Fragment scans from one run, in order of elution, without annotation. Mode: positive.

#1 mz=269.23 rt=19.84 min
(80.9271,0.27)
(95.0117,0.60)
(97.0969,0.19)
(109.0358,0.31)
(123.1522,0.38)
(135.0405,0.18)
(137.0843,0.23)
(157.0485,0.38)
(158.0412,0.25)
(180.1794,0.18)
(181.0868,0.32)
(193.1662,0.25)
(197.2193,0.31)
(198.2154,0.31)
(199.1565,0.17)
(209.1579,0.32)
(211.1022,1.00)
(213.0594,0.20)
(222.8854,0.42)
(224.0632,0.35)
(225.2312,0.29)
(228.1555,0.22)
(237.1658,0.63)
(240.2592,0.33)
(250.2683,0.19)
(251.1872,0.81)
(252.1169,0.28)
(260.3192,0.19)

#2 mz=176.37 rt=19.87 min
(59.9569,0.52)
(61.0014,0.02)
(69.9536,0.08)
(71.9654,0.02)
(112.1111,0.07)
(113.9036,0.03)
(115.9744,0.56)
(117.0633,0.06)
(129.0447,0.09)
(130.0701,0.53)
(131.1207,0.08)
(157.0512,0.61)
(158.0493,1.00)
(159.0097,0.19)
(159.9064,0.03)

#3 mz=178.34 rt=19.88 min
(62.9336,0.24)
(79.0194,0.12)
(81.0115,0.16)
(84.1077,0.10)
(93.0502,0.09)
(95.0325,0.28)
(96.1069,0.13)
(107.0905,0.18)
(107.8634,0.07)
(116.9641,0.25)
(119.0005,0.21)
(121.0988,1.00)
(122.1367,0.19)
(133.1224,0.59)
(134.0158,0.28)
(135.1438,0.28)
(136.0535,0.22)
(137.0401,0.29)
(139.8162,0.13)
(140.9203,0.07)
(146.1788,0.09)
(147.0858,0.27)
(149.0115,0.46)
(149.9375,0.53)
(151.1105,0.25)
(152.1835,0.14)
(160.0764,0.84)
(161.0468,0.47)

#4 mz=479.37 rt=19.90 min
(197.1648,0.08)
(278.2285,0.04)
(305.2057,1.00)
(306.1952,0.04)
(323.2268,0.04)
(336.9571,0.37)
(338.0617,0.31)
(353.1784,0.04)
(360.2208,0.06)
(365.0635,0.05)
(368.2433,0.05)
(374.1985,0.08)
(388.2166,0.05)
(391.3758,0.05)
(393.3185,0.05)
(401.2074,0.06)
(404.2839,0.06)
(405.4260,0.05)
(411.3549,0.06)
(419.3134,0.05)
(420.2560,0.08)
(421.4095,0.13)
(433.1540,0.18)
(446.2076,0.05)
(447.2626,0.07)
(450.9731,0.05)
(461.4139,0.11)
(462.4530,0.06)

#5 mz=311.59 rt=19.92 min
(112.9907,0.06)
(129.0535,0.04)
(186.1710,0.04)
(197.1836,0.05)
(199.2136,0.04)
(208.1827,0.06)
(216.1367,0.09)
(217.0891,0.04)
(222.2186,0.15)
(231.9028,1.00)
(232.7527,0.95)
(233.8226,0.06)
(237.1641,0.05)
(249.9925,0.13)
(251.2033,0.05)
(253.1862,0.14)
(266.2945,0.04)
(268.2291,0.16)
(270.0489,0.05)
(272.2573,0.26)
(275.0291,0.10)
(280.2020,0.29)
(281.2382,0.06)
(282.2329,0.04)
(283.6976,0.06)
(293.1338,0.27)
(294.0857,0.08)
(295.1297,0.05)

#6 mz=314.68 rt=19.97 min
(165.2094,0.17)
(170.9878,0.13)
(187.2030,0.53)
(192.0888,0.13)
(201.1579,0.40)
(202.2009,0.15)
(214.9972,0.14)
(223.2144,0.19)
(236.7602,0.25)
(241.1417,0.56)
(242.0679,0.20)
(246.9143,0.15)
(247.9546,0.15)
(255.2055,0.40)
(268.1374,1.00)
(269.2881,0.30)
(271.1332,0.21)
(273.2745,0.16)
(279.2176,0.26)
(281.1761,0.25)
(282.2712,0.32)
(286.2804,0.33)
(287.1496,0.12)
(294.2042,0.23)
(296.2652,0.41)
(297.1225,0.30)
(298.0604,0.15)
(300.2878,0.21)

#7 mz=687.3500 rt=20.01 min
(303.1183,0.16)
(341.2145,0.21)
(341.8556,0.20)
(342.9387,0.11)
(344.1196,0.03)
(355.2528,0.26)
(356.2683,0.10)
(359.2172,0.10)
(371.0674,0.19)
(409.6878,0.09)
(429.0486,0.32)
(431.1723,1.00)
(432.1309,0.11)
(512.1931,0.30)
(519.5862,0.10)
(541.1936,0.16)
(546.4396,0.16)
(584.3981,0.11)
(614.5951,0.36)
(617.7366,0.08)
(627.5984,0.47)
(628.3010,0.18)
(629.3906,0.06)
(643.4751,0.24)
(669.8706,0.06)

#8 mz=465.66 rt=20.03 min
(247.1997,0.10)
(295.3005,0.15)
(308.2206,0.10)
(319.3417,0.14)
(323.6865,0.25)
(338.2203,0.56)
(349.2351,0.15)
(350.9477,0.13)
(353.2759,0.22)
(361.2615,0.10)
(362.2677,0.25)
(365.0510,0.12)
(375.3566,0.13)
(377.2643,0.43)
(378.1637,0.10)
(403.3189,0.12)
(405.0154,0.34)
(406.2003,0.12)
(407.3065,0.56)
(418.1564,0.16)
(419.3438,0.25)
(420.3249,0.13)
(421.2117,0.10)
(422.2711,0.15)
(433.2227,0.55)
(442.4233,0.12)
(446.2489,0.20)
(447.2999,1.00)

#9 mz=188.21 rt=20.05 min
(72.0254,0.05)
(84.0548,0.22)
(85.9662,0.03)
(104.0698,0.07)
(114.9898,0.03)
(117.0823,0.04)
(124.0790,0.07)
(126.1095,0.11)
(128.9404,0.05)
(129.9871,1.00)
(131.0510,0.05)
(142.0113,0.35)
(144.0460,0.94)
(145.0627,0.16)
(145.9140,0.04)
(147.1525,0.09)
(154.9996,0.05)
(159.0972,0.06)
(160.0824,0.06)
(169.2157,0.18)
(170.0668,0.18)
(171.1371,0.06)
(172.1268,0.72)
(174.0592,0.05)

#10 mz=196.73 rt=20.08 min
(57.9707,0.03)
(82.8978,0.03)
(84.9865,0.05)
(111.1175,0.03)
(115.8842,0.08)
(122.1491,0.05)
(122.9730,0.07)
(127.0518,0.05)
(128.0679,0.04)
(134.0675,0.04)
(136.1155,0.03)
(138.0925,0.04)
(138.9982,0.12)
(145.0350,0.07)
(151.0042,0.18)
(152.0704,0.63)
(156.2063,0.04)
(159.0074,0.03)
(160.7961,0.06)
(165.1242,0.14)
(170.1788,0.10)
(176.1730,0.12)
(179.1507,1.00)
(180.1292,0.19)
(181.9998,0.08)
(184.0703,0.11)
(185.0382,0.10)
(191.7696,0.09)

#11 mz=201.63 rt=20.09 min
(68.9400,0.02)
(76.9634,0.04)
(91.0177,0.12)
(94.0643,0.03)
(108.0200,0.41)
(109.0082,0.04)
(122.9938,0.07)
(130.1568,0.02)
(133.0576,0.04)
(140.9633,0.09)
(143.1646,0.03)
(144.1173,0.03)
(155.0049,0.02)
(156.1534,0.04)
(157.1773,0.09)
(158.0023,0.05)
(159.0085,0.03)
(161.8723,0.06)
(166.1939,0.05)
(169.0875,0.31)
(170.0716,0.13)
(173.1342,0.08)
(173.8684,0.12)
(183.0689,0.11)
(184.0335,1.00)
(196.0294,0.02)

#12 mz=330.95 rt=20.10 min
(107.9952,0.04)
(147.9146,0.26)
(203.0998,0.02)
(204.8223,0.09)
(206.1722,1.00)
(272.8493,0.16)
(280.9838,0.03)
(313.1129,0.28)
(314.1756,0.05)

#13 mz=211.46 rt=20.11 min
(70.9309,0.06)
(93.9906,0.23)
(95.8815,0.05)
(97.9553,0.08)
(99.0993,0.46)
(135.1410,0.10)
(138.0677,0.14)
(139.1035,0.36)
(143.9953,0.05)
(150.9333,0.05)
(154.1587,0.05)
(156.1625,0.14)
(166.1149,0.06)
(167.0857,0.24)
(168.0553,0.59)
(168.9706,0.39)
(171.1364,0.45)
(173.9847,0.49)
(179.0087,0.12)
(180.0817,0.10)
(181.0088,0.19)
(183.1524,1.00)
(184.0770,0.13)
(184.9609,0.11)
(189.1618,0.24)
(194.0192,0.55)
(197.0068,0.27)
(198.1904,0.05)

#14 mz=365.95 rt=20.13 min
(126.0063,0.25)
(183.1043,0.20)
(184.9852,0.66)
(203.0069,0.98)
(204.0757,0.08)
(205.0757,0.05)
(219.1231,0.10)
(240.1230,0.09)
(247.2044,0.09)
(262.2159,0.89)
(263.3162,0.23)
(275.1815,0.10)
(277.1956,0.08)
(294.2758,0.09)
(305.1267,0.24)
(306.3124,0.05)
(307.2859,1.00)
(308.2263,0.30)
(319.0416,0.09)
(319.9812,0.09)
(321.2369,0.09)
(322.1636,0.04)
(323.2030,0.10)
(333.2229,0.10)
(338.2701,0.06)
(339.3024,0.14)
(347.2100,0.30)
(348.2369,0.17)

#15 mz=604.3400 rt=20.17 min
(305.1751,0.14)
(306.2412,0.11)
(321.2370,0.12)
(430.3007,0.10)
(431.3059,0.17)
(439.2185,0.10)
(478.2133,0.18)
(483.2569,0.23)
(484.2620,0.09)
(485.3087,0.19)
(499.3271,0.51)
(500.3091,0.09)
(513.1112,0.15)
(528.3704,0.18)
(529.2240,0.86)
(530.2179,0.18)
(531.2134,0.30)
(541.5314,0.09)
(543.7615,0.11)
(545.4591,0.21)
(559.4238,0.11)
(571.3379,0.15)
(572.3799,0.10)
(574.2787,0.10)
(575.3412,1.00)
(576.2533,0.28)
(585.4896,0.23)
(586.5464,0.17)

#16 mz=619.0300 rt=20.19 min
(336.2573,0.36)
(337.4106,0.35)
(377.6884,0.30)
(448.5427,0.33)
(477.2263,0.79)
(478.2635,0.33)
(499.6033,0.35)
(506.1605,0.32)
(507.2918,0.49)
(528.1311,0.76)
(529.4377,0.53)
(533.9653,0.34)
(557.6552,0.29)
(558.5651,0.31)
(559.5694,0.84)
(560.5099,0.33)
(561.3723,0.64)
(571.9974,0.38)
(573.6071,0.47)
(575.3612,0.40)
(586.4142,0.44)
(587.4083,0.48)
(590.1021,0.36)
(592.3345,0.32)
(599.6163,0.76)
(600.4796,0.66)
(601.3800,1.00)
(602.3983,0.52)

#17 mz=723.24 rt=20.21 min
(358.1281,0.09)
(359.1127,0.06)
(437.4065,0.05)
(498.3571,0.06)
(533.1198,0.40)
(576.4032,0.05)
(597.1099,0.19)
(610.3210,0.06)
(615.2560,0.10)
(635.1773,0.15)
(659.0287,1.00)
(661.5563,0.05)
(662.3245,0.07)
(663.4080,0.14)
(664.3231,0.07)
(665.6437,0.10)
(674.2007,0.05)
(679.4232,0.17)
(689.6730,0.30)
(690.5889,0.18)
(691.5708,0.14)
(694.9625,0.06)
(702.0165,0.05)
(703.2422,0.07)
(704.4996,0.29)
(705.1749,0.69)
(706.0352,0.10)
(721.5735,0.09)

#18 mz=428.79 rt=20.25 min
(305.2137,0.04)
(324.3967,0.19)
(325.4002,0.07)
(326.1141,0.11)
(340.3412,0.04)
(358.1123,0.04)
(365.2657,0.04)
(369.3736,0.03)
(402.2392,0.69)
(411.0385,1.00)
(412.0796,0.03)

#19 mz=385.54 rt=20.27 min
(244.0479,0.05)
(244.7861,0.08)
(253.2466,0.03)
(275.1627,0.02)
(292.9684,0.06)
(294.1816,0.04)
(295.1019,0.03)
(305.0782,0.07)
(307.2325,0.08)
(321.0105,0.71)
(321.9901,0.18)
(322.9529,0.04)
(325.3326,0.04)
(326.2781,0.03)
(340.2300,0.03)
(345.8254,0.02)
(349.0452,1.00)
(350.0541,0.28)
(351.1894,0.04)
(362.4250,0.03)
(364.4490,0.02)
(366.4122,0.06)
(367.1073,0.15)
(368.1871,0.13)
(369.2747,0.06)

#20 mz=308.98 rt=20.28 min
(137.0192,0.31)
(137.9460,0.03)
(183.1133,0.05)
(190.1541,0.04)
(195.1012,0.05)
(208.1981,0.02)
(221.2185,0.02)
(233.1729,0.02)
(234.1896,0.17)
(236.1666,0.13)
(251.1875,0.02)
(252.1190,0.03)
(262.1499,1.00)
(263.1998,0.12)
(279.1578,0.08)
(280.1631,0.87)
(281.2647,0.09)
(290.1246,0.14)
(291.2574,0.04)

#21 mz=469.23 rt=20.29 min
(166.0388,0.27)
(168.0854,0.93)
(169.8390,0.35)
(329.3549,0.47)
(330.2993,0.45)
(336.1089,0.34)
(342.9883,0.42)
(357.4200,0.40)
(380.1277,0.37)
(394.9603,0.27)
(397.2523,0.57)
(407.3308,0.58)
(408.2163,0.31)
(409.1090,0.45)
(410.3544,0.41)
(413.9618,0.31)
(422.0540,0.39)
(423.2646,0.30)
(424.1755,0.44)
(425.2715,0.29)
(426.1811,0.30)
(431.0177,0.36)
(436.3558,0.53)
(440.3762,0.72)
(441.2542,0.40)
(450.3329,0.86)
(451.2375,0.50)
(452.3143,1.00)

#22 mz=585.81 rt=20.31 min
(317.0272,0.25)
(347.1660,0.21)
(414.2983,0.37)
(419.8167,0.24)
(428.8302,0.31)
(430.4401,0.22)
(443.7406,0.29)
(458.3259,0.24)
(461.2613,0.55)
(471.1516,0.46)
(473.4903,0.21)
(474.1527,0.38)
(478.8821,0.38)
(495.2488,0.75)
(498.3437,0.23)
(512.2515,0.37)
(514.4660,0.41)
(521.8977,0.55)
(526.4503,0.39)
(540.2404,0.48)
(542.4437,0.39)
(553.3405,0.27)
(554.4279,0.47)
(557.2443,1.00)
(558.2618,0.57)
(559.6740,0.23)
(568.4421,0.65)
(569.3578,0.47)

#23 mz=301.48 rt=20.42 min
(102.9567,0.05)
(107.9493,0.12)
(113.0122,0.05)
(118.9714,0.15)
(146.9858,0.03)
(173.0877,0.06)
(229.0965,0.16)
(238.0477,0.08)
(245.1121,0.13)
(255.1633,0.39)
(269.0800,0.06)
(283.0606,1.00)
(284.0667,0.76)
(285.0545,0.16)

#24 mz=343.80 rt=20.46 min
(100.9031,0.34)
(149.9349,0.13)
(243.2305,0.38)
(253.2578,1.00)
(328.2271,0.60)

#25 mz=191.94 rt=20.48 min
(71.9575,0.03)
(120.0248,0.07)
(147.9028,0.28)
(149.8421,0.09)
(163.1527,0.05)
(164.0218,0.15)
(166.0903,0.06)
(173.0476,0.96)
(174.0831,1.00)
(174.8708,0.23)
(177.1182,0.07)
(187.0607,0.12)

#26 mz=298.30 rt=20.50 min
(185.0818,0.26)
(195.1477,0.23)
(209.2181,0.40)
(210.1159,0.27)
(211.0646,0.24)
(213.1632,0.28)
(215.2725,0.19)
(220.1546,0.30)
(222.1745,0.18)
(225.1505,0.35)
(226.0504,0.48)
(235.1093,0.38)
(237.2470,0.63)
(239.2675,0.24)
(247.2463,0.18)
(249.3085,0.28)
(252.2239,0.55)
(253.1836,0.47)
(254.9610,0.42)
(265.2835,0.32)
(267.1583,0.69)
(269.3000,0.67)
(270.1923,0.21)
(271.1497,0.28)
(275.6979,0.22)
(279.2295,1.00)
(280.1681,0.47)
(281.2783,0.51)

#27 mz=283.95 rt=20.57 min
(97.9266,0.08)
(125.9780,0.09)
(154.0922,0.05)
(158.0378,0.93)
(193.1104,0.02)
(205.0123,0.33)
(207.1833,0.11)
(209.1375,0.29)
(223.1270,0.04)
(236.9733,1.00)
(239.1148,0.03)
(251.0802,0.31)
(253.1053,0.46)
(255.0174,0.35)
(265.1180,0.08)
(266.2064,0.03)

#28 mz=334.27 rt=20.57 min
(136.0277,0.07)
(148.0005,0.07)
(165.0954,0.02)
(185.9116,0.04)
(201.1094,0.04)
(208.1472,0.07)
(228.1953,0.08)
(261.1428,0.59)
(262.1751,0.07)
(273.1500,0.02)
(275.2526,0.04)
(277.2225,0.03)
(287.0552,0.06)
(288.1808,0.04)
(290.1331,0.02)
(294.3182,1.00)
(301.2509,0.03)
(302.6788,0.14)
(303.3628,0.04)
(305.2379,0.08)
(306.0789,0.03)
(315.3761,0.05)
(316.2768,0.05)
(317.2966,0.02)

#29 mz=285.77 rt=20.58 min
(123.0495,0.12)
(131.0337,0.16)
(135.0503,0.25)
(159.1341,0.15)
(172.9832,0.16)
(196.2278,0.10)
(203.0782,0.12)
(207.1841,0.14)
(211.1512,0.22)
(213.2196,0.30)
(217.2116,0.12)
(227.0544,1.00)
(228.1013,0.17)
(228.9031,0.38)
(233.1548,0.16)
(233.9375,0.11)
(240.1947,0.65)
(241.0208,0.27)
(242.1692,0.21)
(243.0950,0.11)
(253.1319,0.72)
(254.2601,0.19)
(256.2401,0.21)
(257.1714,0.71)
(258.1331,0.38)
(267.2464,0.20)
(268.1711,0.36)
(269.0114,0.12)

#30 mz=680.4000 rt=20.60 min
(283.3414,0.11)
(305.3510,0.13)
(371.3771,0.10)
(395.4141,0.17)
(396.4463,0.10)
(397.2634,0.21)
(423.2844,0.11)
(429.0613,0.25)
(507.5308,0.10)
(537.9378,0.13)
(567.3738,0.15)
(576.3698,0.11)
(620.3018,0.10)
(621.3453,0.19)
(623.3918,0.13)
(624.3250,0.15)
(633.3540,0.16)
(634.4563,0.11)
(635.5673,0.11)
(647.3727,0.62)
(648.4083,0.29)
(651.3762,0.14)
(652.2807,1.00)
(653.3552,0.28)
(660.6782,0.23)
(661.5630,0.35)
(662.4814,0.29)
(663.4298,0.34)

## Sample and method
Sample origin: Mus musculus
MS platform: LTQ FT
Study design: Mouse embryo tissue sections at embryonic day 12.5 or 15.5 were analysed by nanoDESI mass spectrometry with data-dependent MS/MS. Different embryonic regions (spinal cord, motor pool, limb, abdomen, trunk) and solvents were sampled, covering phospholipids and small metabolites.
Sample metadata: material: motor pool tissue section
Data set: mouse embryo tissue section nanoDESI data dependent collection
